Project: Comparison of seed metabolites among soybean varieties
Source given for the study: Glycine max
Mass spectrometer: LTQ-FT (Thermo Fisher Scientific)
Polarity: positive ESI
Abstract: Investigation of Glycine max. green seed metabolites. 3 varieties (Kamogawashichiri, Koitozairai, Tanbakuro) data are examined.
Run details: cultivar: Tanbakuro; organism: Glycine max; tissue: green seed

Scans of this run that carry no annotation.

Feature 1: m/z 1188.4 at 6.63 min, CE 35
(420.0,17)|(504.1,100)|(658.7,14)|(845.2,16)|(845.8,13)|(883.9,58)

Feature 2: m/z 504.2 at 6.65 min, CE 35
(144.1,7)|(162.1,100)

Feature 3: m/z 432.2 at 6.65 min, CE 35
(127.1,17)|(145.0,12)|(163.1,17)|(252.0,56)|(259.1,11)|(270.0,100)|(276.8,6)|(288.6,12)|(289.2,34)|(306.8,11)|(324.1,5)|(325.0,75)|(343.0,13)|(414.2,9)

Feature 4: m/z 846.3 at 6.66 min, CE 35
(325.3,71)|(366.3,90)|(402.2,15)|(486.7,9)|(503.8,100)|(544.5,32)

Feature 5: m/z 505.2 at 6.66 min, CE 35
(144.0,4)|(162.1,100)|(163.2,3)

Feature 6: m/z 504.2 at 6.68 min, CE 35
(144.2,5)|(162.0,100)

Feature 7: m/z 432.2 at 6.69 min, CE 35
(127.1,12)|(145.1,17)|(163.0,16)|(246.9,5)|(252.1,50)|(258.9,11)|(270.0,100)|(271.1,6)|(276.8,5)|(288.4,6)|(289.1,30)|(306.8,12)|(324.8,79)|(343.0,11)

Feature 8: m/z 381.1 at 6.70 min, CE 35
(201.1,6)|(311.4,10)|(312.0,100)|(313.0,13)|(314.0,10)

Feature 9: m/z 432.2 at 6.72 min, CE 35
(127.1,15)|(145.0,14)|(163.0,21)|(252.1,47)|(258.9,9)|(270.0,100)|(271.0,5)|(276.6,4)|(288.9,35)|(306.5,3)|(307.1,10)|(324.8,71)|(342.9,13)|(414.0,5)

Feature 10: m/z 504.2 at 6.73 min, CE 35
(144.1,5)|(162.1,100)

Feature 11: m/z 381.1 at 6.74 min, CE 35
(201.1,5)|(219.2,7)|(311.4,17)|(312.0,100)|(313.1,14)|(314.1,14)

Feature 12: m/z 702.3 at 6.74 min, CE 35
(307.0,8)|(325.0,11)|(343.0,66)|(358.0,4)|(359.1,100)|(359.8,19)|(360.7,14)|(486.5,6)|(503.3,9)|(520.0,4)|(521.7,18)|(522.3,5)

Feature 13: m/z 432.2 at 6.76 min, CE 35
(127.1,18)|(145.1,15)|(163.1,17)|(252.1,55)|(258.8,18)|(270.0,100)|(276.6,4)|(288.9,41)|(306.9,11)|(324.2,11)|(325.0,72)|(342.3,4)|(343.0,12)|(414.2,6)

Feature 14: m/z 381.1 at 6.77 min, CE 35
(201.1,4)|(219.2,4)|(311.9,100)|(313.0,13)|(314.1,11)

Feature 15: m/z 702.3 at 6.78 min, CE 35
(271.2,6)|(325.1,14)|(342.7,44)|(358.1,86)|(359.3,100)|(360.2,56)|(361.2,6)|(374.3,5)|(375.3,12)|(504.1,3)|(521.9,25)

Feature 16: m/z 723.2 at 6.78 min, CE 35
(360.9,4)|(381.1,100)|(671.6,6)

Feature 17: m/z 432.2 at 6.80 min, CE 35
(127.1,17)|(145.0,15)|(163.0,20)|(252.0,47)|(259.0,9)|(270.0,100)|(276.7,6)|(288.9,34)|(307.1,11)|(324.8,83)|(342.9,13)|(414.1,5)

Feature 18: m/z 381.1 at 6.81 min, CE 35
(312.0,100)|(313.0,13)|(314.2,10)

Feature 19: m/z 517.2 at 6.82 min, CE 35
(175.1,100)

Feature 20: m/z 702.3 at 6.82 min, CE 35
(342.9,18)|(358.3,61)|(359.3,100)|(360.2,18)|(374.3,8)|(420.3,10)|(429.2,15)|(493.1,11)|(522.7,9)|(523.6,12)|(529.9,10)|(532.3,14)|(570.9,15)|(667.7,8)

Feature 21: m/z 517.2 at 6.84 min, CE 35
(174.1,26)|(175.1,100)

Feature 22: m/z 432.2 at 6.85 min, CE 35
(127.2,11)|(145.1,19)|(162.9,20)|(252.1,53)|(258.4,13)|(259.2,8)|(270.1,100)|(271.0,6)|(289.0,32)|(306.7,13)|(324.9,84)|(343.0,10)|(372.4,12)|(414.1,5)

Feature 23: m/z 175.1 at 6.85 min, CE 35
(70.2,3)|(112.1,100)|(113.1,6)|(116.1,3)|(128.2,11)|(129.1,59)|(130.2,4)|(140.0,3)|(157.1,21)|(158.1,3)

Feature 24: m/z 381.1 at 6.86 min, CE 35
(311.3,16)|(312.0,100)|(313.1,15)|(314.1,12)

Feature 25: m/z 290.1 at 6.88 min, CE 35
(143.2,8)|(161.1,100)|(162.2,7)|(175.2,12)|(201.2,5)|(272.1,7)

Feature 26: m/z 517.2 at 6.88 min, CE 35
(174.1,100)|(175.1,15)|(219.2,4)|(345.9,4)

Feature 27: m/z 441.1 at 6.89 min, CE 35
(174.2,4)|(312.1,100)|(313.2,6)

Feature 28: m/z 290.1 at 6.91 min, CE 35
(90.1,3)|(143.2,7)|(161.1,100)|(162.2,6)|(175.3,6)|(201.2,5)|(272.3,8)

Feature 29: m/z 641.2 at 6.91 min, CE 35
(383.2,100)|(384.2,11)|(494.3,4)|(512.1,68)|(513.2,11)|(623.2,15)|(624.3,4)

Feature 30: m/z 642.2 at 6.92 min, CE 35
(383.2,100)|(384.2,17)|(385.3,10)|(494.2,5)|(512.2,86)|(513.2,17)|(514.2,5)|(623.2,15)|(624.2,5)
